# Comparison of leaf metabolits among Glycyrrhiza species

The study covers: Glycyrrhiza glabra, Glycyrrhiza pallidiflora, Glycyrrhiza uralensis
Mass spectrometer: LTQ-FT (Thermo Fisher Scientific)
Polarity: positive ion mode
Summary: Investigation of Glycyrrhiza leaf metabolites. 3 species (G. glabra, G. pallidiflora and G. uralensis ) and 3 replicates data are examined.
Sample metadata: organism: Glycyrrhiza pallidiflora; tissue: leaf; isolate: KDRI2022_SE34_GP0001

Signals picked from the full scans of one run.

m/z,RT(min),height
1055.245,36.82,9.7e4
258.562,36.82,9.4e4
1033.192,36.82,5.8e4
534.161,36.82,4.1e4
539.097,36.82,3.9e4
892.166,36.82,2.7e4
359.749,36.82,1.9e4
258.567,36.84,8.1e4
1125.409,36.84,6.9e4
258.565,36.84,3.7e4
610.212,36.84,2.2e4
269.076,36.84,2.1e4
843.439,36.86,5.7e4
258.570,36.86,3.5e4
258.559,36.86,2.4e4
1103.565,36.86,2.1e4
589.322,36.89,9.1e4
380.032,36.89,6.9e4
309.998,36.89,5.8e4
496.217,36.89,4.6e4
825.429,36.89,4.5e4
567.338,36.89,4.5e4
617.351,36.89,3.8e4
697.336,36.89,3.2e4
621.349,36.89,2.4e4
553.301,36.91,4.5e4
611.280,36.91,4.1e4
501.174,36.91,3.5e4
379.039,36.91,3.4e4
479.191,36.91,2.7e4
639.166,36.91,2.6e4
1029.492,36.91,2.4e4
571.312,36.93,7.2e4
1041.325,36.93,2.6e4
606.325,36.93,2.3e4
610.275,36.93,1.9e4
521.147,36.96,5.4e4
538.173,36.96,5.4e4
1058.351,36.96,3.6e4
503.155,36.96,3.5e4
543.128,36.96,2.4e4
811.920,36.96,2.0e4
478.265,36.99,2.1e4
538.202,36.99,1.9e4
380.032,37.03,7.0e4
643.201,37.03,5.5e4
638.245,37.03,5.0e4
423.162,37.03,2.5e4
1067.544,37.05,3.3e4
1231.574,37.05,3.0e4
1253.594,37.05,2.2e4
423.163,37.09,9.8e4
418.207,37.09,8.3e4
825.429,37.09,5.7e4
610.355,37.12,2.5e4
615.310,37.12,2.1e4
509.369,37.15,7.0e4
531.351,37.15,5.3e4
563.140,37.15,3.0e4
549.161,37.18,6.3e4
566.187,37.18,6.2e4
592.297,37.18,2.4e4
539.116,37.18,1.9e4
464.212,37.20,2.6e4
612.209,37.20,2.1e4
377.042,37.24,5.5e4
1089.586,37.24,3.3e4
789.407,37.24,2.2e4
421.227,37.24,2.1e4
469.331,37.27,8.2e4
842.436,37.27,6.3e4
842.408,37.27,6.2e4
645.364,37.27,5.3e4
807.402,37.27,5.1e4
807.374,37.27,4.8e4
847.392,37.27,4.7e4
847.363,37.27,4.2e4
451.307,37.27,3.1e4
826.391,37.27,2.4e4
824.444,37.27,2.2e4
421.215,37.27,2.1e4
473.217,37.27,1.9e4
547.125,37.30,6.4e4
547.137,37.30,4.7e4
271.188,37.30,1.9e4
308.001,37.34,7.8e4
569.127,37.34,4.1e4
547.155,37.34,2.2e4
380.032,37.36,7.6e4
380.029,37.36,2.0e4
923.501,37.40,9.0e4
549.124,37.40,3.3e4
1101.697,37.40,3.2e4
507.353,37.40,3.0e4
551.176,37.40,2.8e4
1253.594,37.45,1.0e5
1242.603,37.45,9.5e4
1240.126,37.45,8.2e4
615.806,37.45,7.7e4
616.785,37.45,6.3e4
1085.553,37.45,6.3e4
1234.622,37.45,6.1e4
1251.619,37.45,5.5e4
615.780,37.45,5.4e4
549.161,37.45,3.7e4
615.820,37.45,2.7e4
1105.579,37.45,2.5e4
617.287,37.45,2.3e4
587.306,37.45,2.1e4
308.002,37.50,4.2e4
633.292,37.55,4.1e4
609.349,37.55,2.7e4
559.348,37.55,2.5e4
595.345,37.60,8.5e4
577.359,37.60,6.2e4
612.396,37.60,4.4e4
661.347,37.60,3.7e4
617.326,37.60,3.1e4
380.032,37.64,8.4e4
311.995,37.64,2.2e4
742.387,37.64,2.1e4
659.310,37.67,1.0e5
957.508,37.67,8.9e4
399.163,37.67,6.3e4
509.369,37.67,5.9e4
589.322,37.72,6.3e4
663.375,37.72,3.3e4
809.433,37.72,2.7e4
525.733,37.76,9.1e4
1201.601,37.76,7.5e4
485.744,37.76,6.4e4
485.738,37.76,6.0e4
993.403,37.76,3.7e4
825.429,37.76,3.1e4
993.444,37.76,2.8e4
485.751,37.76,2.6e4
536.177,37.81,7.4e4
519.150,37.81,6.5e4
610.356,37.81,4.2e4
615.310,37.81,2.9e4
593.330,37.81,2.5e4
271.188,37.81,1.9e4
1215.617,37.85,6.5e4
615.326,37.85,2.4e4
377.042,37.93,6.0e4
823.396,37.93,4.4e4
823.369,37.93,3.7e4
943.528,37.93,3.4e4
845.394,37.93,2.6e4
418.207,37.97,6.3e4
811.920,37.97,2.5e4
311.995,37.97,1.9e4
606.349,38.00,7.9e4
547.109,38.00,3.9e4
589.313,38.00,2.3e4
589.299,38.00,2.3e4
565.192,38.00,2.0e4
387.107,38.03,2.9e4
539.098,38.03,2.0e4
285.076,38.07,5.0e4
543.277,38.07,3.9e4
925.517,38.07,2.1e4
609.348,38.10,2.6e4
965.510,38.10,1.9e4
1085.476,38.14,8.9e4
1085.525,38.14,6.7e4
1107.537,38.14,6.2e4
543.782,38.14,4.8e4
543.260,38.14,3.3e4
924.387,38.19,6.3e4
929.344,38.19,4.2e4
303.084,38.19,3.9e4
380.022,38.19,2.4e4
380.032,38.22,8.4e4
308.001,38.22,6.2e4
555.111,38.22,5.4e4
588.338,38.22,1.9e4
811.449,38.26,4.7e4
483.184,38.26,3.3e4
713.336,38.26,3.0e4
1123.551,38.26,2.4e4
1127.506,38.26,2.3e4
847.392,38.29,9.5e4
412.710,38.29,9.3e4
847.363,38.29,8.8e4
412.715,38.29,6.5e4
412.694,38.29,5.6e4
452.704,38.29,5.1e4
275.137,38.29,4.9e4
412.697,38.29,4.1e4
1088.574,38.29,3.3e4
412.720,38.29,3.0e4
663.374,38.29,2.9e4
478.229,38.29,2.6e4
423.692,38.29,2.5e4
271.188,38.29,1.9e4
941.417,38.32,3.6e4
941.454,38.32,2.9e4
1055.543,38.35,4.2e4
586.280,38.35,2.9e4
715.352,38.38,8.0e4
308.001,38.38,6.4e4
710.396,38.38,6.3e4
1171.554,38.38,6.0e4
675.360,38.38,5.5e4
923.361,38.42,5.8e4
315.079,38.42,5.1e4
995.484,38.42,2.9e4
589.322,38.42,2.8e4
972.518,38.42,2.7e4
504.280,38.42,2.7e4
571.254,38.42,2.5e4
971.486,38.45,1.0e5
855.284,38.45,4.1e4
536.230,38.45,3.9e4
315.083,38.45,3.3e4
339.159,38.45,2.4e4
971.424,38.45,2.3e4
569.293,38.45,2.2e4
770.325,38.45,2.1e4
555.148,38.47,8.6e4
563.140,38.47,7.1e4
973.440,38.47,3.5e4
1054.466,38.47,3.0e4
266.583,38.47,2.7e4
541.185,38.47,2.4e4
1065.289,38.50,5.8e4
1059.421,38.50,3.0e4
1073.329,38.50,2.7e4
357.161,38.50,2.7e4
357.166,38.50,2.1e4
1087.270,38.50,2.0e4
1082.279,38.52,7.7e4
1068.372,38.52,6.8e4
266.565,38.52,5.5e4
1065.254,38.52,4.4e4
550.136,38.52,4.1e4
1059.502,38.52,3.9e4
1141.404,38.52,3.6e4
266.560,38.52,3.5e4
1087.235,38.52,2.6e4
266.567,38.52,2.4e4
420.222,38.55,9.6e4
377.042,38.55,4.9e4
339.159,38.55,2.4e4
1119.727,38.55,2.3e4
380.032,38.57,7.4e4
663.265,38.57,2.4e4
938.440,38.57,2.0e4
939.496,38.57,1.9e4
822.414,38.59,3.3e4
425.166,38.59,2.7e4
486.231,38.59,2.5e4
420.211,38.62,4.3e4
680.261,38.62,3.1e4
680.281,38.62,2.6e4
827.369,38.62,2.5e4
685.248,38.64,7.8e4
1069.560,38.67,7.9e4
308.001,38.67,6.7e4
609.294,38.67,2.3e4
959.523,38.67,2.2e4
380.032,38.71,6.8e4
569.294,38.71,4.4e4
564.339,38.71,3.7e4
610.260,38.71,2.5e4
540.947,38.71,2.0e4
529.301,38.71,1.9e4
795.376,38.74,3.7e4
795.403,38.74,3.3e4
573.270,38.74,2.7e4
817.399,38.74,2.3e4
311.995,38.74,2.0e4
1067.544,38.78,8.7e4
1085.477,38.78,4.9e4
1107.537,38.78,4.7e4
1087.492,38.78,4.4e4
1083.539,38.78,3.9e4
627.195,38.78,2.9e4
339.159,38.78,1.8e4
731.347,38.83,9.8e4
691.354,38.83,8.9e4
622.224,38.83,7.3e4
897.520,38.83,5.1e4
605.199,38.83,3.8e4
875.538,38.83,3.8e4
627.179,38.83,3.6e4
925.517,38.83,3.5e4
1031.544,38.83,3.3e4
726.357,38.83,3.0e4
583.775,38.83,2.9e4
582.767,38.83,2.8e4
943.529,38.83,2.8e4
713.336,38.83,2.7e4
708.381,38.83,2.4e4
731.311,38.83,2.4e4
622.241,38.86,6.1e4
1109.553,38.86,4.9e4
892.564,38.86,4.3e4
469.354,38.86,3.6e4
590.297,38.86,3.6e4
379.039,38.86,3.5e4
610.275,38.86,2.3e4
1029.528,38.89,3.6e4
308.001,38.93,5.8e4
661.251,38.93,1.9e4
1101.549,38.93,1.8e4
518.172,38.96,2.0e4
849.377,39.04,3.2e4
849.408,39.04,2.5e4
413.718,39.04,2.4e4
413.722,39.04,2.4e4
236.184,39.08,2.2e4
539.153,39.12,4.7e4
825.429,39.12,3.8e4
517.153,39.12,3.2e4
941.512,39.16,9.0e4
943.491,39.16,4.9e4
585.289,39.16,4.9e4
580.333,39.16,4.6e4
423.180,39.16,2.0e4
552.208,39.19,5.4e4
557.163,39.19,2.8e4
479.204,39.19,2.2e4
363.159,39.22,2.9e4
1055.544,39.22,2.2e4
811.403,39.22,1.8e4
913.515,39.28,1.9e4
908.559,39.30,2.1e4
271.091,39.33,4.2e4
271.094,39.33,2.6e4
308.001,39.35,6.7e4
390.190,39.37,4.0e4
271.188,39.37,2.0e4
627.205,39.37,1.9e4
590.354,39.40,4.7e4
622.250,39.40,3.7e4
595.309,39.40,3.2e4
297.112,39.42,4.9e4
373.155,39.42,2.4e4
373.161,39.42,2.0e4
390.191,39.44,8.1e4
395.136,39.44,3.6e4
1057.559,39.44,2.0e4
567.405,39.47,4.4e4
945.483,39.47,3.5e4
923.445,39.47,3.1e4
1091.542,39.51,9.4e4
549.394,39.51,8.1e4
1052.051,39.51,6.2e4
1051.475,39.51,5.0e4
1086.508,39.51,4.1e4
1052.526,39.51,4.0e4
905.491,39.51,3.8e4
743.401,39.51,2.8e4
743.424,39.51,2.8e4
539.189,39.51,1.9e4
1091.464,39.51,1.9e4
1068.577,39.51,1.9e4
540.946,39.56,1.9e4
308.001,39.60,7.8e4
1073.555,39.60,6.4e4
797.433,39.60,4.5e4
963.495,39.60,3.0e4
311.995,39.60,2.2e4
1085.555,39.60,2.1e4
1045.532,39.64,9.9e4
1045.597,39.64,3.4e4
941.453,39.64,3.4e4
925.517,39.64,2.8e4
562.770,39.69,5.7e4
522.780,39.69,3.9e4
522.761,39.69,3.6e4
1067.513,39.69,2.4e4
939.473,39.78,6.6e4
380.032,39.78,6.6e4
502.265,39.78,6.6e4
939.438,39.78,6.1e4
507.220,39.78,5.2e4
810.901,39.78,4.1e4
485.238,39.78,3.6e4
898.553,39.78,2.1e4
921.485,39.82,1.0e5
961.478,39.82,4.8e4
309.999,39.82,4.8e4
562.322,39.82,2.2e4
921.429,39.82,1.9e4
567.278,39.87,2.4e4
645.364,39.92,4.9e4
511.754,39.96,7.0e4
471.759,39.96,6.6e4
471.764,39.96,4.4e4
635.416,39.96,3.5e4
314.502,39.96,2.9e4
471.738,39.96,2.7e4
962.501,39.96,2.6e4
797.470,39.96,2.5e4
471.742,39.96,2.0e4
471.748,40.01,9.2e4
965.488,40.01,6.1e4
